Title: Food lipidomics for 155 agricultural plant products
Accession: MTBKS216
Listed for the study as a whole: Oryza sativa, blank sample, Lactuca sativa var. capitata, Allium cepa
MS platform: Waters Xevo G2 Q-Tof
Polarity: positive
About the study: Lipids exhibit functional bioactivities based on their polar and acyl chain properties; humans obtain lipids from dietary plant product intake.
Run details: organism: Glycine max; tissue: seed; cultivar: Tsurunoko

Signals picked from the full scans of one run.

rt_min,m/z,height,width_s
12.37,171.149,1.0e3,7
12.37,309.224,5.5e2,2
12.38,190.958,1.4e3,8
12.38,399.349,1.1e3,7
12.38,714.506,1.0e3,3
12.39,213.111,5.8e2,3
12.39,900.787,1.1e3,3
12.39,197.155,5.4e2,2
12.40,895.764,5.7e2,2
12.40,371.321,5.5e2,2
12.40,449.327,1.4e3,2
12.40,183.103,1.0e3,4
12.40,102.092,8.7e2,1
12.40,237.182,7.0e2,2
12.41,714.524,1.1e3,2
12.41,251.183,2.0e3,2
12.41,151.097,1.1e3,29
12.41,255.159,8.1e2,2
12.41,227.126,7.3e2,3
12.41,157.084,9.0e2,1
12.41,123.082,6.5e2,4
12.41,223.161,5.7e2,2
12.41,267.148,5.7e2,1
12.42,229.142,6.6e2,2
12.42,167.106,6.4e2,3
12.42,449.342,9.8e2,6
12.42,901.799,7.7e2,2
12.42,450.343,5.5e2,1
12.43,207.158,7.3e2,1
12.43,123.932,5.6e2,2
12.43,103.110,1.1e3,2
12.43,227.203,5.5e2,5
12.43,215.127,5.5e2,4
12.44,251.188,1.7e3,2
12.44,399.344,1.5e3,4
12.44,269.136,8.3e2,2
12.44,848.753,7.0e2,2
12.44,229.149,6.2e2,4
12.44,205.080,5.6e2,4
12.45,413.261,8.6e2,4
12.45,195.125,7.2e2,3
12.45,338.331,6.5e2,2
12.45,695.450,5.6e2,2
12.45,129.103,1.4e3,7
12.45,190.952,1.1e3,2
12.45,371.319,7.6e2,3
12.45,173.082,5.4e2,3
12.47,197.120,6.9e2,2
12.47,144.981,6.2e2,3
12.47,444.410,9.4e2,2
12.47,199.169,6.7e2,1
12.47,185.077,6.5e2,2
12.47,427.380,1.8e3,4
12.48,251.186,1.9e3,5
12.48,876.784,7.8e2,3
12.48,894.753,1.3e3,2
12.48,899.792,1.2e3,2
12.48,902.795,1.0e3,4
12.48,309.224,8.3e2,5
12.48,875.786,8.2e2,3
12.48,870.762,5.5e2,3
12.49,399.339,1.6e3,2
12.49,899.774,1.3e3,5
12.49,227.131,7.7e2,3
12.49,872.758,1.9e3,2
12.49,227.127,1.1e3,7
12.50,902.809,1.0e3,12
12.50,211.133,7.8e2,4
12.50,873.777,6.1e2,3
12.50,149.024,2.2e3,13
12.50,900.797,1.6e3,6
12.50,874.781,1.2e3,8
12.50,193.143,1.1e3,11
12.50,185.120,9.4e2,2
12.50,876.810,8.9e2,2
12.50,413.266,8.4e2,2
12.50,171.135,6.6e2,6
12.51,714.504,1.6e3,3
12.51,1019.966,7.1e2,5
12.51,225.111,6.2e2,3
12.51,167.108,5.7e2,4
12.51,171.149,1.0e3,4
12.51,119.088,5.9e2,1
12.52,444.410,1.1e3,2
12.53,876.797,7.1e2,4
12.53,874.797,6.7e2,4
12.53,207.162,7.9e2,4
12.53,260.157,6.4e2,3
12.53,211.099,5.9e2,2
12.54,117.094,1.0e3,1
12.54,1018.978,8.0e2,6
12.54,155.107,6.3e2,2
12.54,279.159,2.0e3,7
12.54,444.403,9.0e2,2
12.55,714.497,1.1e3,3
12.55,899.792,9.3e2,3
12.55,139.041,7.8e2,2
12.55,171.101,7.7e2,2
12.55,874.752,5.7e2,3
12.55,690.504,9.0e2,10
